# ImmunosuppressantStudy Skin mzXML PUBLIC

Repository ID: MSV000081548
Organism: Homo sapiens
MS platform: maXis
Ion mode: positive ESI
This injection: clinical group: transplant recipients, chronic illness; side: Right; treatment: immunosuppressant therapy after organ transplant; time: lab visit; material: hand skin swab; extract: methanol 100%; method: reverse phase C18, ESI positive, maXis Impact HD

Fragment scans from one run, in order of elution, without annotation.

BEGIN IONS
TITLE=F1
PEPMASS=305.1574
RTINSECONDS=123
94.0407 17
105.0705 8
122.0371 17
137.0600 76
161.0061 9
179.0283 9
181.0619 12
198.9097 9
289.1243 9
305.1573 100
END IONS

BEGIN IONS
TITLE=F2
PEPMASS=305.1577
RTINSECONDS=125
81.0672 3
122.0385 4
136.0819 5
137.0588 33
138.0632 8
165.0694 3
195.0805 3
207.0980 3
261.1323 4
305.1576 100
END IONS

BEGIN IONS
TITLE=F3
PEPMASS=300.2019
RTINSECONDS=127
89.0594 6
94.0415 7
95.0399 7
95.0671 6
115.0076 8
122.0373 15
137.0601 100
155.0880 6
198.0709 10
224.0714 7
END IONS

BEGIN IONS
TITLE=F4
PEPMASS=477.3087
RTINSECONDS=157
89.0592 66
133.0879 58
137.0590 48
177.1141 44
181.0515 62
237.0934 52
249.1099 43
265.1477 72
279.1393 100
297.1711 57
END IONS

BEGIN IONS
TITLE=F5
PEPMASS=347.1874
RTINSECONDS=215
93.0697 100
99.0441 57
111.0444 65
121.1047 76
125.0562 57
125.0970 84
134.9970 55
145.0592 62
147.1182 73
149.1071 75
END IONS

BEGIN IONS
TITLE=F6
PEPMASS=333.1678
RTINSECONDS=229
125.0348 67
131.0818 72
137.0580 92
149.0635 76
155.0923 65
167.0716 85
168.0483 63
175.0697 100
181.0586 67
226.0589 76
END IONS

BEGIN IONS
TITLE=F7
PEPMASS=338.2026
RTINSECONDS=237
95.1002 40
97.0267 43
131.0637 51
135.0827 39
210.1877 39
264.1439 49
300.1035 45
305.1996 39
319.1903 81
338.2028 100
END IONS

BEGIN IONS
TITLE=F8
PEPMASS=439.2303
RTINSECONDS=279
143.0883 12
201.0503 10
227.1416 12
249.1509 11
251.1207 12
263.1608 10
436.2725 19
437.2566 23
437.2708 10
439.2292 100
END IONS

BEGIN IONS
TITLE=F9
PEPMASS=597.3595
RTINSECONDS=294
125.0936 7
171.1220 7
175.0957 7
211.0923 11
409.1833 19
410.1865 10
423.1982 10
437.2114 10
595.3422 17
597.3607 100
END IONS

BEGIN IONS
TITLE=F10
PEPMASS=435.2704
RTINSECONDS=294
149.0934 6
175.1100 5
179.1057 5
189.1126 6
227.1306 5
233.1167 6
235.1349 5
351.1760 5
433.2563 15
435.2719 100
END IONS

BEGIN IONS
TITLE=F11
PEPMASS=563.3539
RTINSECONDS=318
125.0932 25
199.0953 17
213.1093 18
227.1258 18
233.1497 15
361.1960 16
421.2558 21
503.2916 21
561.3384 62
563.3525 100
END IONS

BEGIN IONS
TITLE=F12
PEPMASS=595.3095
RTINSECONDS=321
125.0954 10
189.1089 13
227.1283 14
245.1382 14
331.1910 10
337.1041 14
407.2015 27
437.2145 10
593.3350 18
595.3074 100
END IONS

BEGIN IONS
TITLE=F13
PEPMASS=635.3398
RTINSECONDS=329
125.0943 11
189.1109 18
227.1279 14
249.1094 43
409.2213 28
410.2231 10
447.2377 24
475.2272 18
633.3556 20
635.3385 100
END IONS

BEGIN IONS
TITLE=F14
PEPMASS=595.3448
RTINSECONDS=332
107.0838 14
169.1222 16
187.1087 15
209.1170 25
227.1355 15
275.1291 17
399.2091 15
407.2348 24
409.2205 31
595.3451 100
END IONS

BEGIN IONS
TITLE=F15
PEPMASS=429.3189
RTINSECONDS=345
121.1046 7
145.1081 7
172.9445 7
185.1310 7
227.1294 8
305.2006 8
313.2125 8
331.2143 11
393.1602 7
429.3187 100
END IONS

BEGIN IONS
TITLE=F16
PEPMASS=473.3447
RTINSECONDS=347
93.0688 7
121.1003 16
163.0749 10
225.0743 8
231.0983 8
269.2267 11
287.1438 8
347.1943 8
410.3404 8
473.3453 100
END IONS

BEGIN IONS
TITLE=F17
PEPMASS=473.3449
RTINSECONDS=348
73.0391 7
133.1086 8
145.1021 9
167.1048 8
217.1210 9
233.1584 8
258.2667 8
337.2624 7
471.2322 12
473.3444 100
END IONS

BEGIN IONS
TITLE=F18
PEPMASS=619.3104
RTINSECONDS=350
227.1285 5
258.2781 5
393.9703 5
413.9771 4
475.9943 6
477.9882 6
499.3637 5
540.0052 21
558.0186 8
619.3105 100
END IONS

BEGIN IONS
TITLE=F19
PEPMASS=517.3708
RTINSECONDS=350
137.0991 17
184.0725 100
187.1100 12
189.1119 11
232.1306 12
258.2785 84
259.2840 34
329.2103 12
515.2997 14
517.3678 53
END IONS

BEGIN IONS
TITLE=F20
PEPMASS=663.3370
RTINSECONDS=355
110.1062 3
189.1163 3
227.1303 3
436.3273 3
543.3851 5
544.3866 4
561.3940 4
563.4019 3
661.3806 6
663.3362 100
END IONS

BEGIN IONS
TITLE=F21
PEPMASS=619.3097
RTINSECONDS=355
125.0983 5
227.1267 6
283.0208 5
455.9879 8
475.9922 6
477.9879 14
540.0055 23
558.0191 10
617.3654 5
619.3098 100
END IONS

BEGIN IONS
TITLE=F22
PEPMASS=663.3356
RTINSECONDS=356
227.1268 3
245.1388 3
475.2438 3
543.3827 6
561.4010 5
562.3972 4
563.4039 4
564.4083 3
661.3586 4
663.3347 100
END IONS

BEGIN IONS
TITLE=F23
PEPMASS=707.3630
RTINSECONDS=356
133.0826 4
184.0719 8
189.1120 4
227.1259 6
605.4211 5
606.4213 6
607.4297 9
608.4310 4
705.4380 5
707.3623 100
END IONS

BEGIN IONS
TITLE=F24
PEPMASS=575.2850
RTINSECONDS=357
91.0509 5
123.0785 6
133.0865 5
135.0757 6
171.1100 6
187.1141 7
227.1283 10
375.2152 5
455.3410 10
575.2829 100
END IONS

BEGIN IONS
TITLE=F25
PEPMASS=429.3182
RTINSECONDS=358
69.9493 7
93.0692 7
111.0774 6
135.1197 6
145.1082 6
151.0951 7
175.0276 7
177.0913 7
189.1655 8
429.3165 100
END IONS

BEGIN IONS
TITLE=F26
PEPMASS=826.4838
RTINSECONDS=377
189.1109 26
227.1280 85
228.1335 16
245.1386 91
246.1433 25
255.2320 22
313.2723 100
314.2756 21
483.3661 45
484.3696 22
END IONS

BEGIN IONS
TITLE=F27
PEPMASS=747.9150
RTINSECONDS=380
89.0579 29
119.0519 28
133.0853 100
147.0461 28
177.1136 38
207.1037 31
223.0637 23
227.1286 17
251.1298 19
309.1915 16
END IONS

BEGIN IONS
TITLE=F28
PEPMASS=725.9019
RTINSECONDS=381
89.0585 52
119.0528 39
133.0856 100
147.0459 36
163.0775 38
177.1116 46
207.1040 29
221.1387 35
223.0647 34
227.1310 31
END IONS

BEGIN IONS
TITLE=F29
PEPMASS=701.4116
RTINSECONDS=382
89.0594 25
119.0517 23
133.0857 100
147.0461 22
163.0776 18
177.1128 18
223.0635 23
227.1283 21
698.4282 19
699.4406 34
END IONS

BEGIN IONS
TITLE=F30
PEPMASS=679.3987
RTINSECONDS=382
89.0584 32
119.0521 29
133.0854 100
145.0690 35
147.0465 34
177.1117 51
207.1057 36
251.1315 30
657.3135 25
677.3538 93
END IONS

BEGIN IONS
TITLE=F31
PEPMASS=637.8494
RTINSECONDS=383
89.0590 66
119.0505 72
133.0853 100
145.0681 27
147.0466 77
163.0769 62
177.1124 59
207.1032 61
223.0634 51
225.0432 49
END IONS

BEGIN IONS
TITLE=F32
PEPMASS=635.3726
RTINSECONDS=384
89.0585 60
119.0522 47
133.0854 66
147.0475 25
163.0786 34
177.1147 37
189.0928 32
207.1031 27
223.0640 37
633.3240 100
END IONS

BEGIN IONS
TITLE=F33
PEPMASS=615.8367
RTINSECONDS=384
89.0591 67
119.0520 59
133.0849 100
145.0658 28
147.0470 56
163.0776 38
177.1119 34
189.0944 38
225.0440 29
319.2266 32
END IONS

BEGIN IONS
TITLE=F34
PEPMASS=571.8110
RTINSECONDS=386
89.0598 51
115.0791 31
119.0527 67
133.0857 100
147.0457 67
163.0796 43
207.1041 51
225.0397 62
227.2029 42
569.2584 33
END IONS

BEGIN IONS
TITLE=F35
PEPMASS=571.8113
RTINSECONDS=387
89.0601 50
125.0943 43
133.0866 100
177.1135 72
189.1130 43
227.1299 75
227.1980 74
241.1464 60
313.2714 60
553.4205 45
END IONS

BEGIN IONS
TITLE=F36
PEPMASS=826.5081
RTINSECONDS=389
125.0962 24
137.0945 25
145.0986 22
177.1099 28
290.1855 22
427.2086 47
515.2557 21
525.3179 28
823.4421 100
824.4510 73
END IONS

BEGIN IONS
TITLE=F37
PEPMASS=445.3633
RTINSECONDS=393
89.0599 4
109.1002 3
157.0959 3
227.1469 4
247.2359 4
297.2159 4
325.3268 3
369.2952 11
425.3445 4
443.3334 100
END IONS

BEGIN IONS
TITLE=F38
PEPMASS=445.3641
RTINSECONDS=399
443.3339 100
END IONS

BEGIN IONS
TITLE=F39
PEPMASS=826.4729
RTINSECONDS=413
89.0585 46
115.0751 21
119.0520 28
133.0853 100
147.0467 39
163.0779 20
177.1114 41
207.1045 20
251.1306 24
823.4489 28
END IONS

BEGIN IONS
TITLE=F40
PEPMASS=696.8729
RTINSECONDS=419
89.0583 66
119.0516 84
133.0860 100
147.0466 46
163.0794 82
177.1123 70
207.1037 99
227.1275 41
251.1316 71
299.0616 98
END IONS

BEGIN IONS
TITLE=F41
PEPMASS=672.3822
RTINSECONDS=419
89.0592 61
119.0522 68
133.0858 100
147.0465 44
163.0786 45
167.0563 36
177.1122 38
207.1052 61
251.1312 35
299.0627 52
END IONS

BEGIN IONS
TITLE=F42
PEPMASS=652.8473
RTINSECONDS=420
89.0594 56
119.0519 72
133.0854 100
147.0469 63
163.0782 40
167.0552 33
177.1123 51
207.1042 43
251.1308 32
299.0627 72
END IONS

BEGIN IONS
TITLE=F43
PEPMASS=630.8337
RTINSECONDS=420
89.0587 56
119.0520 83
133.0857 100
147.0473 82
163.0785 54
167.0559 32
177.1119 46
207.1042 49
251.1304 42
299.0612 76
END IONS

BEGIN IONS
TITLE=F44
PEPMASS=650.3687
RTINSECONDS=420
89.0583 81
119.0510 95
133.0865 100
147.0469 84
163.0790 58
167.0545 45
177.1118 56
207.1038 53
281.0496 39
299.0607 74
END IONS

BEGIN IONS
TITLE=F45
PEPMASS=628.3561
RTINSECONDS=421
89.0600 49
119.0518 100
133.0851 80
147.0462 52
163.0786 44
167.0545 33
177.1130 49
207.1040 46
251.1312 41
299.0616 71
END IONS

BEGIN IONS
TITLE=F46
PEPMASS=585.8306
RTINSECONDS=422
89.0578 53
119.0517 94
133.0858 100
147.0476 61
163.0770 61
167.0550 54
177.1122 45
207.1052 51
251.1299 34
299.0608 80
END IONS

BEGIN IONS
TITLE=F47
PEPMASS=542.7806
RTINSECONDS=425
89.0592 34
119.0518 46
133.0856 100
147.0467 58
163.0790 33
164.0808 27
167.0558 28
207.1051 28
299.0624 26
300.0665 19
END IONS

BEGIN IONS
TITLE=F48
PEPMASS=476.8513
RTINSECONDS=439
95.0846 11
123.1154 9
251.0452 24
283.2642 100
284.2638 24
307.1110 14
313.2737 9
333.1780 10
363.1721 14
397.3329 7
END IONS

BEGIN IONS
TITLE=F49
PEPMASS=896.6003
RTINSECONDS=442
133.0877 3
207.1063 3
283.2627 13
284.2657 11
285.2701 6
388.3915 5
893.5695 4
893.6352 2
894.5936 2
896.5981 100
END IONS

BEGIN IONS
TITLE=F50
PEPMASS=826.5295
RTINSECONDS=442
133.0841 6
184.0737 4
283.2632 100
284.2665 14
311.2981 5
822.5453 3
823.5198 12
824.3972 2
824.5225 13
826.5215 3
END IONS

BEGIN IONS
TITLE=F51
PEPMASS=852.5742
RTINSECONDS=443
89.0594 3
119.0505 2
133.0851 2
207.1048 4
283.2640 5
284.2684 4
285.2689 4
286.2770 2
849.5283 2
852.5734 100
END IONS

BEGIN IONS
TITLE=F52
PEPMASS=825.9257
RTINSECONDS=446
89.0581 6
119.0514 5
133.0849 16
147.0472 6
177.1121 6
189.0934 5
207.1049 7
221.1389 5
251.1306 5
824.4108 100
END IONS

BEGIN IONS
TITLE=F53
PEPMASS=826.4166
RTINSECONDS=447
89.0594 4
119.0514 4
133.0855 12
134.0877 3
147.0477 4
177.1127 5
207.1039 4
824.4123 100
824.9128 96
826.4145 19
END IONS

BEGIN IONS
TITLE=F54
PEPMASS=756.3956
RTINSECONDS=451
89.0586 56
119.0520 38
133.0860 100
147.0473 39
163.0781 36
177.1120 51
189.0946 24
207.1043 47
251.1302 33
355.0698 33
END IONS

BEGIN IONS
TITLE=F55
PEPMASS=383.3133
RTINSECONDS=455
91.0547 10
189.1216 8
212.2074 18
264.0625 9
296.3301 26
324.3646 10
325.2618 9
363.1792 9
364.3321 9
383.3125 100
END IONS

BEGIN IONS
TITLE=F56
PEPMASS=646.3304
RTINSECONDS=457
89.0593 42
119.0521 78
133.0849 100
145.0664 38
147.0469 69
165.0566 40
167.0545 60
207.1051 74
299.0622 35
355.0674 39
END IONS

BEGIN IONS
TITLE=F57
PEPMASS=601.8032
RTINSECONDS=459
89.0582 49
119.0509 100
133.0864 76
147.0458 46
163.0766 54
167.0553 36
177.1121 33
207.1053 52
251.1312 32
299.0607 33
END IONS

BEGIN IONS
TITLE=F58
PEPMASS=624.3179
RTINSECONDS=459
119.0508 7
133.0854 7
283.2629 29
284.2672 6
297.2787 10
455.9884 6
477.9933 6
540.0080 17
621.4200 9
622.0291 100
END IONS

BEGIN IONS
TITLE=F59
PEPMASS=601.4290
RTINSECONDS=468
161.1327 5
183.1036 4
213.1141 5
231.1407 4
281.1918 4
311.2961 22
312.2986 8
331.1705 6
397.2195 4
601.4286 100
END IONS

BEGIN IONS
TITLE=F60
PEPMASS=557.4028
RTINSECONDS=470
81.0691 7
123.0410 6
151.1087 6
233.1171 11
263.1584 8
311.2950 51
312.2962 12
333.1898 5
349.2740 5
557.4026 100
END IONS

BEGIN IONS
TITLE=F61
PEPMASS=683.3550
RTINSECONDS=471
89.0583 33
119.0515 15
133.0854 100
144.0755 17
177.1127 64
221.1374 27
283.1746 36
297.2770 16
680.4509 14
681.4564 17
END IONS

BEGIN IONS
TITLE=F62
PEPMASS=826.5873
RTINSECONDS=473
171.1397 15
184.0751 11
227.2006 17
269.2473 16
311.2954 100
312.2988 17
823.3094 37
823.5658 12
824.3059 24
824.5166 12
END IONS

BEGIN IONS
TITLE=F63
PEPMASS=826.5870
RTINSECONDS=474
133.0864 8
161.1405 4
171.1373 31
177.1160 4
199.1705 4
227.2002 44
311.2945 100
823.3044 9
823.5553 4
824.3057 8
END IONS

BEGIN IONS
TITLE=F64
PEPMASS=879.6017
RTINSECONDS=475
133.0860 1
227.2003 1
311.2939 7
312.2980 6
313.3017 2
351.2862 2
876.6493 1
879.6024 100
END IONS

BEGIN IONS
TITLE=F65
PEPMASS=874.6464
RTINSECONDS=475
89.0587 2
133.0855 6
177.1115 3
311.2950 100
312.2980 18
874.6440 7
END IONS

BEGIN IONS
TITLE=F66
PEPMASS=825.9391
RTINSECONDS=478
133.0867 19
163.0770 11
177.1108 9
207.1048 9
227.1995 4
251.1313 4
311.2943 100
423.3072 80
424.3110 24
823.5592 6
END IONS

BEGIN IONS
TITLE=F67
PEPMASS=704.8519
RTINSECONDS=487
89.0590 55
119.0518 72
133.0856 100
147.0464 51
163.0791 52
167.0551 32
177.1120 31
207.1039 58
251.1310 38
359.0284 25
END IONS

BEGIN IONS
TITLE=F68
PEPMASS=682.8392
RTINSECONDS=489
89.0595 60
119.0522 77
133.0854 100
147.0467 70
163.0784 69
167.0556 40
207.1049 64
225.0433 32
239.0947 33
299.0611 30
END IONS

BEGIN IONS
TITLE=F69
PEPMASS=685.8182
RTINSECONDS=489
119.0519 6
133.0850 7
147.0475 6
163.0787 6
167.0551 5
207.1057 6
227.1267 13
415.2312 5
483.3663 6
685.8167 100
END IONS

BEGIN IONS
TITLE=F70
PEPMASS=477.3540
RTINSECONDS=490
102.1073 6
123.0807 9
127.1098 6
135.1359 6
168.0741 6
171.1396 5
219.0955 9
311.2929 100
312.2964 38
477.3535 81
END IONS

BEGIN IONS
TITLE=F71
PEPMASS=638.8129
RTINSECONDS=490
89.0592 54
119.0515 100
133.0854 95
147.0468 92
149.0435 40
163.0786 70
167.0556 63
207.1040 65
225.0421 37
251.1315 36
END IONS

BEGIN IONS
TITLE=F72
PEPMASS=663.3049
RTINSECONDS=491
125.0960 29
189.1112 32
211.0937 28
227.1277 34
387.2354 28
409.2187 40
455.3718 25
477.3548 29
505.3503 23
663.3016 100
END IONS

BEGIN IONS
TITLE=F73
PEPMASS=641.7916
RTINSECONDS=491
125.0960 14
133.0858 12
167.0546 12
189.1124 18
227.1288 26
313.2734 17
369.2279 18
387.2389 16
483.3664 12
641.7908 100
END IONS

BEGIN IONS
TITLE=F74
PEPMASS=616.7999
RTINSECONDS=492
89.0592 100
119.0530 96
133.0846 98
147.0472 75
149.0460 39
163.0785 82
167.0545 68
207.1047 87
239.0932 45
359.0298 42
END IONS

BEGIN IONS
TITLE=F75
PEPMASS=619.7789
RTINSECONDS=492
89.0585 7
119.0509 5
133.0850 6
167.0539 9
225.0441 5
477.9869 7
540.0086 13
616.4470 9
617.4413 13
619.7787 100
END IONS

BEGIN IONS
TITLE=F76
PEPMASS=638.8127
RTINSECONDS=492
89.0577 59
119.0526 100
133.0856 79
147.0441 53
163.0778 55
167.0537 83
309.2772 49
355.0702 57
635.4031 44
635.4493 49
END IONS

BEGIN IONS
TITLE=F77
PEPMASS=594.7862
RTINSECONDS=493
119.0516 100
133.0855 82
147.0475 48
163.0764 81
167.0521 46
177.1111 50
189.0967 42
207.1033 81
225.0416 55
251.1287 54
END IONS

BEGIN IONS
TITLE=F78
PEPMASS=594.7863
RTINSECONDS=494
119.0512 82
133.0874 46
147.0477 100
163.0773 43
167.0544 84
177.1132 53
207.1063 65
299.0610 58
355.0715 38
591.4189 41
END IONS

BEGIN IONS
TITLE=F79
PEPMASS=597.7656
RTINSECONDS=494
89.0591 12
119.0526 23
133.0860 15
195.1252 11
257.1926 13
291.1581 14
311.2614 12
311.2948 42
595.4102 15
597.7646 100
END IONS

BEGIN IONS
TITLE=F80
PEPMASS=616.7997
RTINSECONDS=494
97.1021 43
107.0867 43
125.0966 71
147.0471 49
217.1441 52
243.1769 50
313.2735 59
355.0747 45
359.2420 68
455.3742 100
END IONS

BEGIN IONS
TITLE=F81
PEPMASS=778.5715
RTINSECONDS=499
133.0847 4
227.1407 4
309.2848 8
338.2029 4
419.2386 6
485.2795 4
724.0363 5
775.5321 10
776.5334 13
778.5703 100
END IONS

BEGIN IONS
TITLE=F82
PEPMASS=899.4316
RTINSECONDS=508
89.0590 7
119.0517 8
133.0853 16
144.0770 6
147.0465 6
163.0783 5
177.1115 9
207.1046 7
896.9520 5
899.4296 100
END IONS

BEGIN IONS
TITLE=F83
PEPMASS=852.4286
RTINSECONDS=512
89.0585 30
119.0522 43
133.0853 100
147.0470 40
163.0775 38
177.1117 44
189.0935 23
207.1054 48
251.1309 25
441.2997 18
END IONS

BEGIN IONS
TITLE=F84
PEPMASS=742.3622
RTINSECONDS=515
89.0592 53
119.0518 66
133.0854 100
147.0470 81
163.0780 62
167.0551 41
177.1119 44
207.1048 77
239.0943 30
251.1304 41
END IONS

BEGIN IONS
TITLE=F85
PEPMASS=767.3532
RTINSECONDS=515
89.0591 3
119.0520 4
133.0858 7
147.0471 3
163.0782 3
167.0547 2
177.1129 3
207.1044 3
239.0944 2
767.3528 100
END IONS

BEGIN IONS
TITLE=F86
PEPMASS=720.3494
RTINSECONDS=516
89.0590 47
119.0518 73
133.0856 100
147.0471 65
163.0786 58
167.0547 33
177.1121 34
207.1041 68
239.0946 27
251.1308 34
END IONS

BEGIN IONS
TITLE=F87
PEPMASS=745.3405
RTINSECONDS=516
89.0587 4
119.0512 3
133.0856 7
147.0472 3
163.0790 2
167.0561 3
177.1122 2
207.1035 3
239.0954 2
745.3394 100
END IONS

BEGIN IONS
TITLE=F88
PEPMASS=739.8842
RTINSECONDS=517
89.0593 43
119.0518 93
133.0854 100
147.0467 59
163.0780 44
167.0545 30
177.1111 40
207.1045 51
251.1300 28
299.0617 37
END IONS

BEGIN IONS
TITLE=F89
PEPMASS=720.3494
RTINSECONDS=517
89.0589 54
119.0513 79
133.0854 100
147.0469 82
163.0785 61
167.0550 45
177.1117 35
207.1043 68
239.0952 33
299.0618 38
END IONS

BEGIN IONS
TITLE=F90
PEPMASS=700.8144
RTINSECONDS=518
89.0592 2
119.0518 4
133.0861 4
147.0465 3
163.0786 2
167.0549 3
177.1120 1
207.1037 3
239.0946 2
700.8133 100
END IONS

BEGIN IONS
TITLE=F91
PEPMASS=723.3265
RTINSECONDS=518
89.0584 6
119.0524 6
133.0843 5
147.0478 5
163.0778 4
167.0545 4
207.1034 5
239.0959 3
721.4894 6
723.3257 100
END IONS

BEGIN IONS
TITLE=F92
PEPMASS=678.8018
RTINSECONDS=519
89.0592 2
119.0520 5
133.0862 5
147.0468 4
149.0448 2
163.0788 2
167.0554 5
207.1055 3
239.0954 3
678.8011 100
END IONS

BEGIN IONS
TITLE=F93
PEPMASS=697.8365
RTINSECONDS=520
119.0525 100
133.0860 58
147.0462 82
163.0768 50
167.0555 49
177.1132 55
207.1035 65
225.0436 40
239.0960 44
262.2516 56
END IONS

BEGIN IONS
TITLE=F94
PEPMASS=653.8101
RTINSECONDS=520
89.0584 53
119.0520 100
133.0841 46
147.0475 44
163.0791 38
167.0556 42
207.1055 30
225.0450 24
239.0942 36
401.2284 37
END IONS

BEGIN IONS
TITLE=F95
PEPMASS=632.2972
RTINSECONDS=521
89.0593 33
119.0523 100
133.0855 61
147.0468 56
163.0786 38
167.0555 62
177.1131 36
207.1036 57
629.4930 60
630.4998 49
END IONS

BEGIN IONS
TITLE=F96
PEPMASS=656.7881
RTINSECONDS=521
89.0594 4
119.0532 8
133.0848 6
163.0790 6
167.0554 5
207.1045 6
239.0967 4
401.2311 24
402.2343 6
656.7873 100
END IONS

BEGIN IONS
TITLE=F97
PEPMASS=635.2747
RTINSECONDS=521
119.0512 11
133.0894 4
147.0454 10
167.0538 6
168.0576 4
299.0605 6
377.2209 4
378.2305 4
633.4465 24
635.2732 100
END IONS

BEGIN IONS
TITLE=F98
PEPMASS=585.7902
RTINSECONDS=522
119.0512 82
133.0887 46
145.1017 46
147.0477 100
149.0460 62
167.0568 65
177.1114 55
233.1153 92
305.1703 90
333.2045 46
END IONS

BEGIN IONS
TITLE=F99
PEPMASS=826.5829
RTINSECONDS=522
87.0421 15
133.0860 39
177.1140 16
227.1303 15
227.1990 19
253.2171 100
254.2219 15
309.2776 18
353.3412 27
822.7473 15
END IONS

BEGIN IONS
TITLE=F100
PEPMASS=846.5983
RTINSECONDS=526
227.2009 12
228.2030 9
229.2041 4
309.2758 3
843.5697 3
844.0376 3
844.1954 2
844.5795 7
845.0782 7
846.5972 100
END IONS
